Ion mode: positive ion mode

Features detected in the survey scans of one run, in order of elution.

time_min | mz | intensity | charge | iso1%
2.46 | 301.120 | 5.4e3 | - | -
2.46 | 319.128 | 5.3e3 | - | -
2.46 | 364.149 | 5.3e3 | - | -
2.46 | 244.657 | 4.6e3 | - | -
2.47 | 506.517 | 1.7e4 | 2 | 33
2.47 | 405.417 | 6.9e3 | - | -
2.47 | 434.875 | 6.2e3 | 3 | 64
2.47 | 674.685 | 5.4e3 | 3 | 121
2.47 | 295.163 | 5.1e3 | - | -
2.47 | 417.749 | 5.0e3 | 2 | 58
2.48 | 506.268 | 1.6e4 | 2 | 66
2.48 | 436.192 | 1.4e4 | 1 | 32
2.48 | 461.247 | 1.3e4 | 3 | 62
2.48 | 691.372 | 8.6e3 | 2 | 54
2.48 | 687.322 | 7.8e3 | 2 | 50
2.48 | 405.218 | 6.8e3 | - | -
2.48 | 470.721 | 5.6e3 | - | -
2.48 | 458.556 | 1.2e4 | 3 | 67
2.48 | 279.092 | 7.8e3 | - | -
2.48 | 500.310 | 7.5e3 | - | -
2.48 | 372.188 | 5.8e3 | - | -
2.48 | 471.213 | 5.5e3 | - | -
2.49 | 424.894 | 1.6e4 | 3 | 60
2.49 | 534.742 | 1.4e4 | 2 | 54
2.49 | 333.878 | 1.3e4 | 3 | 51
2.49 | 166.086 | 7.8e3 | - | -
2.49 | 430.887 | 6.0e3 | 3 | 69
2.49 | 636.837 | 5.8e3 | 2 | 59
2.49 | 775.342 | 1.5e4 | 1 | 35
2.49 | 424.898 | 1.4e4 | 3 | 69
2.49 | 286.179 | 8.1e3 | - | -
2.49 | 384.772 | 7.8e3 | - | -
2.49 | 407.654 | 6.9e3 | - | -
2.50 | 467.265 | 3.0e4 | 3 | 80
2.50 | 522.289 | 2.4e4 | 2 | 53
2.50 | 174.021 | 8.3e3 | - | -
2.50 | 286.175 | 8.0e3 | - | -
2.50 | 350.702 | 6.9e3 | - | -
2.50 | 263.138 | 6.0e3 | - | -
2.50 | 351.205 | 5.2e3 | - | -
2.50 | 465.233 | 3.0e4 | 1 | 24
2.50 | 423.222 | 1.1e4 | - | -
2.50 | 460.239 | 6.6e3 | - | -
2.50 | 536.313 | 6.6e3 | 1 | 49
2.50 | 412.242 | 6.4e3 | - | -
2.50 | 265.153 | 6.3e3 | - | -
2.50 | 454.244 | 5.7e3 | 2 | 56
2.51 | 188.070 | 2.7e4 | - | -
2.51 | 344.182 | 1.6e4 | - | -
2.51 | 247.144 | 1.5e4 | - | -
2.51 | 285.100 | 9.4e3 | - | -
2.51 | 210.054 | 6.7e3 | - | -
2.51 | 146.059 | 4.9e3 | - | -
2.52 | 316.055 | 2.0e4 | - | -
2.52 | 198.940 | 1.7e4 | - | -
2.52 | 188.920 | 1.5e4 | - | -
2.52 | 416.216 | 1.1e4 | - | -
2.52 | 273.955 | 1.0e4 | - | -
2.52 | 231.907 | 9.1e3 | - | -
2.52 | 364.186 | 2.6e4 | - | -
2.52 | 413.759 | 1.2e4 | 2 | 50
2.52 | 477.054 | 1.2e4 | - | -
2.52 | 476.856 | 9.6e3 | - | -
2.52 | 477.256 | 9.1e3 | - | -
2.52 | 596.064 | 8.2e3 | - | -
2.52 | 239.966 | 5.3e3 | - | -
2.53 | 452.913 | 8.9e3 | - | -
2.53 | 484.867 | 8.5e3 | - | -
2.53 | 595.816 | 6.0e3 | 2 | 113
2.53 | 765.365 | 1.7e4 | 2 | 77
2.53 | 523.235 | 1.4e4 | 3 | 81
2.53 | 392.677 | 1.3e4 | - | -
2.53 | 400.134 | 1.1e4 | 2 | 36
2.53 | 761.308 | 1.0e4 | 1 | 31
2.53 | 392.930 | 9.4e3 | - | -
2.53 | 429.227 | 7.5e3 | - | -
2.53 | 484.670 | 7.4e3 | - | -
2.53 | 529.290 | 7.3e3 | - | -
2.53 | 300.187 | 5.3e3 | - | -
2.53 | 433.834 | 4.9e3 | - | -
2.54 | 381.163 | 4.9e3 | - | -
2.54 | 396.874 | 9.3e3 | 3 | 66
2.54 | 434.040 | 8.7e3 | - | -
2.54 | 326.207 | 6.6e3 | - | -
2.54 | 542.296 | 5.0e3 | - | -
2.54 | 518.242 | 4.8e3 | - | -
2.55 | 453.731 | 1.2e4 | 2 | 45
2.55 | 322.708 | 7.7e3 | 2 | 38
2.55 | 424.171 | 7.7e3 | - | -
2.55 | 415.879 | 7.2e3 | - | -
2.55 | 130.159 | 5.0e3 | - | -
2.55 | 551.279 | 4.6e3 | 2 | 85
2.56 | 327.204 | 3.0e4 | - | -
2.56 | 471.219 | 1.3e4 | 2 | 48
2.56 | 396.173 | 1.0e4 | - | -
2.56 | 642.291 | 8.6e3 | 2 | 64
2.56 | 416.224 | 6.8e3 | - | -
2.56 | 344.228 | 1.8e4 | - | -
2.56 | 366.168 | 9.8e3 | - | -
2.56 | 470.011 | 9.4e3 | - | -
